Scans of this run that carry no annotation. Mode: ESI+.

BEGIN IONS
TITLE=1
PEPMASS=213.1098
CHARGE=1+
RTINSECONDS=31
72.9849 38
76.9067 39
88.0758 112
195.0996 125
213.1100 999
END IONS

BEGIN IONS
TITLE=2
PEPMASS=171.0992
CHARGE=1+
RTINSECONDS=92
72.0447 103
89.0711 165
125.9609 55
130.9667 78
148.9774 180
171.0993 999
END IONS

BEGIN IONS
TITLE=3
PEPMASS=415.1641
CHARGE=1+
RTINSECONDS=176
84.0190 18
84.9574 16
87.9079 16
186.8429 19
227.0593 249
229.9850 18
245.0698 999
263.0805 658
268.0852 26
286.0940 24
330.1460 17
412.1327 19
415.1643 360
END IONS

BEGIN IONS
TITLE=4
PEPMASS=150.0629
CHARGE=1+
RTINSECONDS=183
95.0491 10
96.0525 16
105.0336 180
106.0369 610
150.0632 999
END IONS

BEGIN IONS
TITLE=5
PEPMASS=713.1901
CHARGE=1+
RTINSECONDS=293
71.9120 10
105.0336 31
135.1372 11
149.0598 234
172.8467 13
179.0015 28
181.9471 11
197.0121 259
211.8855 11
215.0225 115
267.0542 164
285.0648 45
371.0806 140
389.0881 24
399.0753 999
417.0858 110
440.1024 21
527.7617 13
598.6524 15
688.9257 12
END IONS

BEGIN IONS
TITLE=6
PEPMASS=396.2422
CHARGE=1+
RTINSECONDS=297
60.0452 50
146.0468 49
222.2558 44
337.2065 164
355.2161 391
373.2262 999
391.2346 94
END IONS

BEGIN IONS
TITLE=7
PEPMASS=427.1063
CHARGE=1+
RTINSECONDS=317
105.0336 999
121.8486 50
163.0756 279
197.0125 554
215.0225 304
399.1130 156
427.1071 767
END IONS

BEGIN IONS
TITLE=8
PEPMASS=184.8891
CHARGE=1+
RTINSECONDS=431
116.1432 175
120.9649 213
148.1705 147
184.8893 999
END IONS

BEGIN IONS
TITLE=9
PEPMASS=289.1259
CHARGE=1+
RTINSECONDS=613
90.9769 115
124.0872 336
166.0979 479
220.9396 52
289.1256 999
END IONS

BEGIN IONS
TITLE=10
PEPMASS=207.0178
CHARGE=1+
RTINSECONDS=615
84.9459 11
102.9564 10
115.9642 999
116.9720 56
133.9748 432
138.9802 19
142.9750 15
156.9909 71
165.1138 12
165.9912 80
184.0018 158
207.0178 13
END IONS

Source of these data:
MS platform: Q Exactive
Run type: blank
Title: Bacteriophage
Tags: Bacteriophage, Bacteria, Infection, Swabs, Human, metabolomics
